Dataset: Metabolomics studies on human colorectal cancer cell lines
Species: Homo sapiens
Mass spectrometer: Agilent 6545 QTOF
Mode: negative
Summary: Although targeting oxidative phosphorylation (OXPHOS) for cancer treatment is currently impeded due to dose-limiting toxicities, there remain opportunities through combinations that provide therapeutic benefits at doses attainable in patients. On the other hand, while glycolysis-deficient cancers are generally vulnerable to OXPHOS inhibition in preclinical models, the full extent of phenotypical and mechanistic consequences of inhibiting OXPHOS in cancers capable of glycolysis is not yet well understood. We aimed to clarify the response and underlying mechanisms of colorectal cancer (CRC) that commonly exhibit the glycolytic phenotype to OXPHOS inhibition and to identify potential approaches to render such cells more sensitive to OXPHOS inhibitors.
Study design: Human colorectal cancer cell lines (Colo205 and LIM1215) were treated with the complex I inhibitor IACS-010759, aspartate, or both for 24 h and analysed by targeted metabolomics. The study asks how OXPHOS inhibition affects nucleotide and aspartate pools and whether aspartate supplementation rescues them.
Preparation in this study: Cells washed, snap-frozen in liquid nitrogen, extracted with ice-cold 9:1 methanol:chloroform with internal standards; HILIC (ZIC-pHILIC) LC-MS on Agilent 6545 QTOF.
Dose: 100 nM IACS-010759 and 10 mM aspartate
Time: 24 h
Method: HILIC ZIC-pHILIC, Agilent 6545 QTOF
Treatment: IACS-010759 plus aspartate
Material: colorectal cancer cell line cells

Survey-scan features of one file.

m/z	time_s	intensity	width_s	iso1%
325.183	1363	2.6e3	34	-
435.106	1363	2.1e3	7	-
417.095	1364	8.0e3	10	-
139.013	1364	2.1e3	15	-
100.946	1365	2.0e3	57	-
234.923	1365	6.2e3	29	-
239.158	1365	2.3e3	14	-
238.978	1366	3.5e3	183	-
241.965	1366	2.5e3	112	-
560.898	1366	1.9e3	3	-
96.990	1367	4.6e3	16	-
174.971	1368	7.2e3	8	-
166.055	1369	3.0e3	26	-
139.000	1369	2.7e3	9	-
189.033	1369	2.2e3	11	-
257.924	1369	2.5e3	11	-
435.105	1371	1.9e3	14	-
272.902	1371	2.6e3	27	-
257.942	1373	1.9e3	9	-
352.858	1373	1.8e3	18	-
366.926	1373	2.9e3	133	-
188.997	1373	1.9e3	8	-
311.168	1374	2.3e3	56	-
78.978	1375	3.0e3	38	-
281.002	1376	2.3e3	4	-
312.900	1376	2.2e3	67	-
287.953	1377	3.3e3	125	-
418.099	1377	1.9e3	8	-
235.952	1377	1.9e3	40	-
189.036	1378	2.3e3	9	-
188.998	1379	2.6e3	107	-
115.921	1380	5.6e3	200	-
96.990	1381	4.2e3	4	-
352.097	1381	5.9e3	21	-
373.082	1381	2.0e3	26	-
281.002	1382	1.9e3	16	-
292.911	1383	7.9e3	41	-
234.941	1383	3.4e3	5	-
239.158	1383	2.5e3	5	-
137.951	1383	1.9e3	114	-
155.962	1385	6.2e3	158	-
289.950	1385	2.2e3	121	-
267.159	1385	2.0e3	95	-
188.956	1385	1.9e3	15	-
310.875	1386	2.3e3	53	-
223.170	1386	2.5e3	149	-
230.986	1387	3.5e3	87	-
287.974	1387	1.9e3	24	-
137.988	1388	2.9e3	117	-
252.014	1388	1.9e3	54	-
310.902	1390	8.3e3	136	-
257.926	1390	2.7e3	11	-
293.911	1390	2.1e3	62	-
122.983	1391	2.7e3	153	-
257.941	1391	2.0e3	12	-
196.921	1392	1.9e3	7	-
137.936	1392	3.4e3	145	-
293.175	1392	2.3e3	70	-
313.952	1393	4.1e3	30	-
121.030	1393	2.0e3	53	-
234.941	1394	3.8e3	10	-
259.921	1394	2.4e3	103	-
228.931	1394	2.4e3	115	-
603.986	1394	2.2e3	16	-
310.922	1395	3.9e3	5	-
197.975	1395	2.1e3	64	-
139.001	1396	1.9e3	10	-
314.929	1396	1.9e3	60	-
234.922	1396	6.1e3	5	-
189.032	1397	3.4e3	14	-
370.868	1397	3.2e3	106	-
252.014	1397	2.2e3	42	-
336.920	1398	2.0e3	18	-
313.930	1398	8.1e3	126	-
311.901	1398	2.2e3	76	-
435.105	1399	2.2e3	7	-
188.955	1399	2.1e3	52	-
164.999	1400	1.9e3	3	-
156.946	1400	8.0e3	126	-
234.924	1400	6.8e3	78	-
352.097	1400	5.0e3	7	-
233.942	1400	5.0e3	84	-
391.907	1401	3.8e3	82	-
133.014	1401	3.2e3	120	-
200.957	1401	1.9e3	3	-
96.990	1404	4.6e3	9	-
326.031	1404	2.9e3	81	-
293.890	1404	4.3e3	107	-
292.911	1405	8.1e3	64	-
138.940	1406	2.9e3	83	-
257.925	1407	2.9e3	60	-
233.924	1408	8.8e3	153	-
239.158	1409	3.0e3	23	-
938.003	1410	3.3e3	1332	-
603.987	1410	2.4e3	7	-
350.884	1410	1.8e3	5	-
394.997	1411	2.1e3	18	-
270.941	1411	2.0e3	11	-
435.104	1411	2.1e3	8	-
188.035	1413	3.9e3	112	-
313.951	1413	3.6e3	52	-
96.990	1414	4.8e3	5	-
197.975	1415	2.0e3	52	-
214.914	1415	3.5e3	142	-
144.045	1415	3.4e3	135	-
78.977	1415	2.8e3	5	-
239.156	1417	2.5e3	6	-
189.034	1418	2.1e3	30	-
156.945	1419	6.9e3	7	-
122.968	1419	5.1e3	147	-
281.002	1419	1.9e3	30	-
118.931	1420	2.0e3	5	-
274.900	1421	3.1e3	16	-
336.919	1421	2.3e3	10	-
302.927	1423	2.4e3	55	-
138.942	1424	2.0e3	9	-
603.987	1425	2.5e3	14	-
239.159	1426	2.5e3	14	-
294.899	1427	3.0e3	22	-
197.906	1427	3.5e3	19	-
171.013	1427	1.9e3	16	-
164.999	1428	2.1e3	6	-
255.235	1429	1.9e3	5	-
260.919	1430	1.9e3	16	-
274.900	1433	4.5e3	5	-
242.979	1434	2.4e3	65	-
188.052	1434	2.2e3	173	-
435.105	1434	2.4e3	23	-
189.031	1436	2.2e3	11	-
418.099	1436	2.3e3	51	-
197.958	1437	3.8e3	98	-
117.942	1440	7.0e3	54	-
435.086	1441	3.4e3	5	-
177.896	1444	7.8e3	57	-
350.881	1446	5.8e3	50	32
100.933	1446	4.3e3	76	-
270.888	1447	4.3e3	55	-
428.838	1448	2.9e3	47	-
270.907	1448	2.5e3	43	-
326.034	1448	2.2e3	5	-
310.905	1449	4.7e3	9	-
275.882	1449	2.1e3	20	-
174.901	1450	2.4e3	58	-
114.934	1451	7.9e3	53	-
178.894	1451	3.8e3	59	-
156.959	1452	3.5e3	14	-
156.945	1452	5.6e3	14	-
351.860	1453	3.8e3	35	-
603.986	1453	2.4e3	7	-
257.928	1454	2.3e3	16	-
192.927	1454	9.0e3	59	-
1115.905	1455	5.3e3	116	-
114.948	1455	4.0e3	52	-
178.910	1455	3.2e3	64	-
118.930	1456	4.8e3	49	-
352.859	1456	3.7e3	72	-
199.954	1456	2.0e3	55	-
177.912	1457	4.8e3	51	-
310.922	1457	3.1e3	9	-
417.095	1458	6.9e3	11	-
1116.906	1458	2.4e3	108	-
159.892	1459	7.8e3	56	-
156.947	1459	5.3e3	7	-
159.908	1459	4.1e3	54	-
273.903	1460	7.7e3	41	-
294.901	1460	2.1e3	20	-
1037.928	1461	3.9e3	64	-
258.940	1462	4.4e3	43	-
328.946	1462	1.9e3	17	-
274.886	1463	8.1e3	36	-
160.893	1463	2.0e3	37	-
435.106	1463	2.8e3	7	-
156.948	1464	5.1e3	15	-
351.861	1465	3.2e3	29	-
257.924	1465	2.4e3	11	-
352.098	1466	2.5e3	7	-
96.990	1468	4.1e3	7	-
292.911	1470	3.7e3	5	-
164.999	1470	2.3e3	5	-
407.924	1471	2.6e3	10	-
351.881	1471	1.9e3	15	-
326.030	1472	2.5e3	14	-
603.986	1473	1.9e3	15	-
352.097	1473	2.6e3	7	-
120.053	1474	3.7e3	8	-
350.881	1475	3.6e3	24	-
112.951	1475	3.3e3	17	-
78.978	1477	2.4e3	27	-
417.095	1477	8.0e3	14	-
118.930	1477	2.8e3	13	-
112.937	1478	6.6e3	15	-
416.088	1478	3.0e3	122	-
189.033	1480	2.6e3	24	-
306.076	1481	2.4e3	87	-
233.039	1481	2.0e3	46	-
116.982	1482	2.0e3	44	-
156.947	1483	2.6e3	13	-
178.906	1484	2.6e3	11	-
174.971	1484	2.9e3	6	-
164.999	1484	2.0e3	9	-
